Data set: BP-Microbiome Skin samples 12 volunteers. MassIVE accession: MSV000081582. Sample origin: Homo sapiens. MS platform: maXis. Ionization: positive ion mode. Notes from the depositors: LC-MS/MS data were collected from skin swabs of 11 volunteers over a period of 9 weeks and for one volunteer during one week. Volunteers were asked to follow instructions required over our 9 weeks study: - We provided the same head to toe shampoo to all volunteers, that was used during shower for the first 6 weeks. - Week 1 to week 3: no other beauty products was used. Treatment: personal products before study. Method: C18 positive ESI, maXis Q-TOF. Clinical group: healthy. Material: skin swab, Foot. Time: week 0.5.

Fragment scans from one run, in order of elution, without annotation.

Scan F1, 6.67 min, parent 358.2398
strong (>30%): 91.0529 139.0710 163.0719 177.0171 185.0570 192.9799 213.0534 231.2090 259.2401 324.2551 331.2297 340.2595 341.2101 356.3416
medium (5-30%): 105.0376 163.1647 228.8332 239.1935 267.1673 277.2194 297.2495 323.3286 326.9095 341.2797 342.2205

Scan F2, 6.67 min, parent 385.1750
strong (>30%): 385.1783
medium (5-30%): 155.1029 155.1425 162.1910 189.1056 245.1050 310.3115 355.6927 360.2576 364.1216 382.3166 383.2111 383.2967
weak (<5%): 346.7662

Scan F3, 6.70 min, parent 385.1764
strong (>30%): 385.1777
medium (5-30%): 99.8987 105.0704 111.1195 205.2001 234.1113 241.0792 279.9273 282.2805 288.9594 310.3643 326.8309 333.2812 360.2368 361.4414 363.7922 371.2542

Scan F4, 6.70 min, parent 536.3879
strong (>30%): 89.0547 124.0796 133.0862 171.1032 176.1350 177.1099 185.1141 227.1197 246.1616 255.2232 258.0959 262.9248 265.1699 317.7236 338.2900 371.2006 395.0939 400.1640 411.1263 415.1873 421.1795 473.1759 481.2489 491.2039 499.2065 500.3220 527.8826 530.2283 532.1022 534.3148
medium (5-30%): 349.2478 378.2660 404.1546 495.2126 515.0854 520.3687

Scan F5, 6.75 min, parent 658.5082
strong (>30%): 111.1131 117.0494 123.0784 131.0745 133.0859 150.1641 155.1005 164.1134 168.1096 171.1213 177.1083 211.1197 221.1346 242.1513 245.1488 250.8181 280.1833 283.9896 287.6900 289.1384 296.1746 306.1479 312.1950 329.0844 344.3645 353.2228 353.2901 354.1649 374.2438 397.2303 428.8224 439.2883 505.8059 558.3217 625.3889 643.4293

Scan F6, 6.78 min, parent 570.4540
strong (>30%): 553.4238 570.4559
medium (5-30%): 117.0945 133.0814 135.0055 140.0832 177.1136 178.1111 201.1083 209.1283 215.1041 215.1303 239.1555 259.2369 267.1543 278.2763 283.1658 316.2896 355.2467 371.2269 386.1834 416.1919 424.3139 436.3097 438.9922 454.1827 467.2952 470.2478 507.2820 523.1651 523.9611 543.3215 546.9698 553.3532 554.4152 568.4424

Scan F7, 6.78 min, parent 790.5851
strong (>30%): 114.9575 161.1118 190.1212 283.1725 496.2343 790.5835
medium (5-30%): 91.0397 100.1192 102.0680 133.0837 181.1966 183.1016 227.1193 263.1566 272.1948 281.2223 309.7198 311.2927 311.3172 322.0109 328.1543 331.0452 395.3700 410.2153 411.2668 422.2403 527.2609 604.9076 635.0502 657.8448 754.5818 764.9798 769.4919 787.9760 788.1211 788.4839

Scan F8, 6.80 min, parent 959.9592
strong (>30%): 80.0519 190.1324 229.1463 311.3036 325.2263 329.1602 402.0630 403.1759 507.1349 507.2692 608.2916 649.2112 665.4340 757.8792 767.1674 797.4977 813.5155 836.0033 934.8403 959.9598
medium (5-30%): 177.1152 213.1147 269.1404 293.0049 405.4824 586.1200 597.3487 634.1345 635.9379 647.7432 666.3984 685.2301 953.8637 956.5671 957.4835 957.9633

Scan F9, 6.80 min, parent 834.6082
strong (>30%): 113.1319 118.0928 133.0861 135.0935 155.1105 161.1221 178.1166 185.0735 189.0950 261.1580 267.1774 271.2350 321.9685 337.0698 363.2804 376.0576 390.2131 423.3281 441.0193 518.9410 570.3168 641.3033 648.0366 651.4266 694.0790 712.4459 741.0518 741.5444 768.6217 776.3848 779.5120 787.3465 799.4863 818.5981 834.6041
medium (5-30%): 547.3099

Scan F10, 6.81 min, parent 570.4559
strong (>30%): 553.4330 570.4604
medium (5-30%): 80.0538 85.0987 89.0572 133.0872 153.0919 168.0976 170.1062 177.1131 178.1088 221.1319 226.9400 227.1288 239.1387 243.1394 245.2207 249.1808 251.1871 255.2233 281.1128 292.8895 324.1198 353.2232 371.2213 372.2291 378.7845 389.7934 414.3535 415.1916 421.3592 439.8598 488.3597 549.8806 556.8390 568.6474

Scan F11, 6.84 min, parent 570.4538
strong (>30%): 133.0852 177.1161 227.1378 553.4224 570.4600
medium (5-30%): 127.1589 146.0972 183.2257 191.1097 199.1205 207.0611 221.1378 223.1526 238.2204 263.1635 265.1708 285.2711 293.1821 327.1475 338.9048 346.8632 347.9081 353.2232 371.2276 372.2421 373.2220 438.2228 452.3214 453.1758 465.3729 477.1933 491.2922 537.4352 541.9241 554.4327 567.5055

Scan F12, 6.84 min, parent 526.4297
strong (>30%): 85.0950 89.0572 99.1154 112.0835 127.1410 133.0870 133.1092 177.1087 183.2149 207.1469 227.7644 245.1336 253.2296 257.0750 262.9153 315.2905 319.1321 327.2025 337.2818 383.3404 405.1786 421.3633 424.9415 439.1680 445.3302 481.2536 487.3038 489.1619 508.1476 509.3987 509.5108 510.4003 523.4617 524.4174 524.6131
medium (5-30%): 316.9588

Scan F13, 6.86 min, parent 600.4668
strong (>30%): 109.0650 113.0600 113.1362 133.0885 146.0947 165.1287 177.1126 187.1129 219.2057 221.1347 222.1411 236.0773 239.1491 240.1511 241.8639 242.0061 301.2806 311.2930 317.2030 322.8182 377.1341 385.8587 386.1907 411.2895 412.2962 415.2441 419.1625 502.7975 531.2864 583.4379 584.4659 600.4748
medium (5-30%): 239.2370 334.8582 441.2951 443.3563

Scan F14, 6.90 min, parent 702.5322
strong (>30%): 177.1094 190.0337 245.1427 423.1930 449.1682 486.8076 702.5409
medium (5-30%): 89.0579 97.0677 117.0882 124.0751 199.1287 221.1435 253.0743 288.8512 296.1952 332.2511 338.2533 343.0819 360.2177 371.2617 401.2143 403.2075 406.2112 442.7911 482.3396 493.3384 498.3316 499.3306 575.4269 597.1396 651.4316 683.4306 684.4080 700.4305 700.5884

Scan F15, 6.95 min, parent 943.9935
strong (>30%): 140.0738 223.9815 228.1150 282.0529 311.2926 341.1952 353.2076 375.1324 416.7882 427.2114 432.3076 444.2141 465.2776 539.3760 555.1175 557.3211 576.7957 580.3581 633.2979 641.4132 656.2549 674.2570 687.2341 693.4200 703.4793 737.3755 739.8608 741.0725 745.4625 843.3585 896.4266 903.5593 919.2954 927.1721 941.4334 944.0021

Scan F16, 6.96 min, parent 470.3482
strong (>30%): 89.0551 119.0863 133.0860 159.1170 163.1520 177.1176 178.9983 189.1658 197.1389 199.1537 201.1562 207.1265 210.0003 214.1662 217.1176 219.1712 221.1344 233.0384 241.8387 245.1362 257.2402 261.1416 325.1957 362.2173 373.2050 377.3072 393.3132 406.1947 433.3292 451.3739 452.3754 453.3333 461.8233 462.8195 464.8060 467.5444

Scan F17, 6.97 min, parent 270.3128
strong (>30%): 211.2033 270.3131
medium (5-30%): 157.9706 229.1250 246.2174

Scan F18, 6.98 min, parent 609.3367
strong (>30%): 133.0848 137.0947 140.0692 171.1160 177.1124 199.1482 248.0645 252.1231 265.1631 284.2106 311.2612 322.2608 324.2158 345.2261 371.1734 383.3825 466.2645 476.8147 479.2400 485.4090 500.2591 505.2023 562.0290 580.3296 609.3344
medium (5-30%): 178.1271 207.1466 363.2195 376.8170 427.3772 450.7956 506.8614 511.2704 516.3534 595.4062 606.5909

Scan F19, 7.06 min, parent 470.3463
strong (>30%): 133.0998 134.0901 171.0797 184.1010 195.1206 221.1316 287.6832 316.9194 336.8177 340.2670 342.7541 362.2200 362.3789 365.1315 366.9343 370.7675 371.7404 372.3080 373.2099 382.2157 391.2738 402.2700 414.2072 423.1887 433.3128 437.3403 438.3719 461.8319 461.9989 462.3215 462.8496 468.3058
medium (5-30%): 369.2953 398.1697 437.0078 464.5148

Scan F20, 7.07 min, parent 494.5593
strong (>30%): 82.9447 97.1048 173.0928 181.0762 225.2089 242.2810 261.1448 273.1106 273.2059 288.9138 296.3249 298.3405 363.2648 367.1817 377.2029 380.3329 411.3192 413.3139 413.3578 414.3185 415.3487 420.3184 426.7005 433.2713 434.3064 435.3344 442.2846 459.2425 476.2634 480.3982 485.3038 492.3292 492.3625
medium (5-30%): 341.2136 476.3328 477.3747

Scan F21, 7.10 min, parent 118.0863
strong (>30%): 80.7846 118.0870

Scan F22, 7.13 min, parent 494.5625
strong (>30%): 413.3264 414.3268 494.5646
medium (5-30%): 112.1087 147.0309 161.0541 176.9671 184.0662 215.1161 218.9997 220.8659 223.0011 239.2431 243.2882 279.9673 285.2643 286.9456 288.8919 288.9291 297.1576 298.3479 357.9051 381.3578 409.3226 412.1792 415.3089 433.3465 437.1538 472.1474 477.3451 479.3669 479.3983 484.8536 491.3494 492.2884 492.3281

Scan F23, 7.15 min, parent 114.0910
strong (>30%): 114.0925
medium (5-30%): 96.6139

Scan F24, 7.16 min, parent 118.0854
strong (>30%): 117.0904 118.0850
weak (<5%): 118.2290

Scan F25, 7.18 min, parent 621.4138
strong (>30%): 111.0483 133.0874 283.2712 479.2320 524.4445 540.4473 619.4356
medium (5-30%): 93.0692 109.0608 109.1003 161.0137 163.0736 164.9627 166.0880 167.0656 168.1053 173.0748 200.9452 220.9427 253.1631 288.9223 301.1357 306.1621 321.2129 345.2581 356.8979 365.1510 376.9912 391.3647 435.3352 445.3614 533.7637 540.5457 545.4148 560.3083 569.2636

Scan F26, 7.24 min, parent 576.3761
strong (>30%): 89.0590 124.0862 127.0758 131.0687 149.0529 155.1104 177.1151 186.9442 216.9186 303.1776 304.8969 348.9689 367.2963 383.4372 397.3524 398.3563 399.4124 402.3100 479.4003 492.3806 497.4280 523.4111 541.2480 572.3931
medium (5-30%): 83.9490 221.0105 323.1895 407.2736 443.9212 446.9252 459.2897 462.0931 495.3803 497.3778 555.4365 573.3685

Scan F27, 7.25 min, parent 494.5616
strong (>30%): 95.0608 97.1029 133.0907 146.1018 175.1153 281.1858 283.1727 288.9187 306.0226 363.1477 430.3510 453.1118 479.3925 492.5438 493.0248 494.5639
medium (5-30%): 105.0662 109.1002 189.0511 197.1363 205.1060 215.1771 218.9289 237.2147 247.2293 270.3080 298.3476 305.8905 311.2789 316.3924 336.2271 354.3707 387.3202 422.3386 451.1547 458.3248

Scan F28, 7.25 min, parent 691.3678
strong (>30%): 691.3664
medium (5-30%): 124.0797 146.0899 164.1033 166.0880 177.1232 187.0911 190.1216 193.1266 243.1455 258.1566 283.2624 285.1535 311.3002 329.1640 335.7027 341.7468 380.2521 390.7868 421.3509 435.3103 446.0645 467.3561 469.3222 477.3885 571.4197 573.4477 576.2239 603.7504 646.3629 651.7618 660.2088 683.4415 685.4386 687.0989 689.1284

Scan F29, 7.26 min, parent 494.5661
strong (>30%): 155.1477 168.0331 175.0971 181.0685 195.1153 205.1859 209.1258 226.9490 270.3058 271.1729 275.2573 286.9489 288.9223 289.1961 292.8587 367.2662 369.0169 411.3320 429.3416 443.3647 457.3217 457.3665 458.3139 462.2816 475.3513 477.3321 479.3364 479.3837 492.5619 494.5632
medium (5-30%): 130.9141 292.1584 310.2628 461.3588 477.3625 492.5222

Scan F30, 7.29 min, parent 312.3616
strong (>30%): 312.3632
medium (5-30%): 85.0987 97.0678 125.0944 127.1118 149.0652 149.0992 191.1757 251.9468 271.1763 279.1431 293.2911

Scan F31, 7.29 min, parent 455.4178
strong (>30%): 352.3576 353.3547 455.4115
medium (5-30%): 139.1486 148.0330 149.0992 189.1580 199.1317 217.2001 229.2579 237.1783 247.2515 259.0870 264.2676 274.8782 277.1869 337.0810 341.1005 351.8161 352.4167 358.1083 383.3193 388.2211 393.7557 399.3653 417.1626 422.0206 435.3685 436.3895 437.3322 438.4018 439.3347 440.3770 453.2478

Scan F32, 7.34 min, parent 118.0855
strong (>30%): 118.0879
medium (5-30%): 117.8187 117.9935 118.1469 118.2420

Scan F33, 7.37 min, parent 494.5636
strong (>30%): 125.8665 165.0904 209.2006 270.3190 270.8752 303.2022 321.2379 480.3991 491.3671 494.5709
medium (5-30%): 93.0673 114.1492 158.9644 163.0127 187.1374 226.9580 228.1245 239.1048 242.2815 268.2998 288.9089 301.2082 332.0558 353.2232 361.8309 394.4108 410.8363 426.2005 433.2556 460.3475 461.3632 473.2366 489.0343 489.5400 492.5260

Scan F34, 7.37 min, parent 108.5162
strong (>30%): 87.0055 98.5147
medium (5-30%): 99.5810

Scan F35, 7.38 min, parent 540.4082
strong (>30%): 79.0573 95.0880 97.0972 121.1017 131.0302 161.0188 162.0749 175.0945 177.1079 183.1154 204.1450 209.1119 217.1151 223.1318 239.1448 287.1881 295.2007 311.2968 323.2649 327.2014 356.8904 364.2361 392.1833 408.8402 412.3689 421.0858 452.4735 459.2818 487.3477 495.0934 495.3785 497.3607 517.8822 523.4240 537.5642 538.3988

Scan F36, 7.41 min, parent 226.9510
strong (>30%): 90.9746 118.9695 140.9531 155.0141 158.9642 197.0920 203.0927 209.0282

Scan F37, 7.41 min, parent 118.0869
strong (>30%): 115.5254 118.0852

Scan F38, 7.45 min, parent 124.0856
strong (>30%): 124.0852
medium (5-30%): 106.9637

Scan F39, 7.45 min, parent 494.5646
strong (>30%): 316.8736 494.5632
medium (5-30%): 89.0853 137.0483 153.1115 162.9162 194.0863 205.9868 242.1266 257.2342 270.3188 271.3227 295.0946 325.2156 343.3103 349.2960 352.2895 354.2624 354.3934 364.7179 383.1299 402.0750 403.2797 414.2520 436.9458 437.3324 441.1571 451.3660 456.2531 459.8354 475.3924 476.8195 477.3232 479.3971 492.3587 492.5470

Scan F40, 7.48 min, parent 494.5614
strong (>30%): 494.5615
medium (5-30%): 108.0892 133.0838 163.9046 201.1395 203.1491 216.9157 227.1824 270.3061 271.1138 274.1566 283.1742 296.8900 311.1632 321.2732 337.8146 353.2657 362.8030 376.3235 385.2885 399.2298 412.2635 413.3460 439.3425 443.2890 453.1753 461.3542 475.3272 477.0755 479.3708 479.4100 480.2679 490.2215 492.1072 492.3453 492.5792
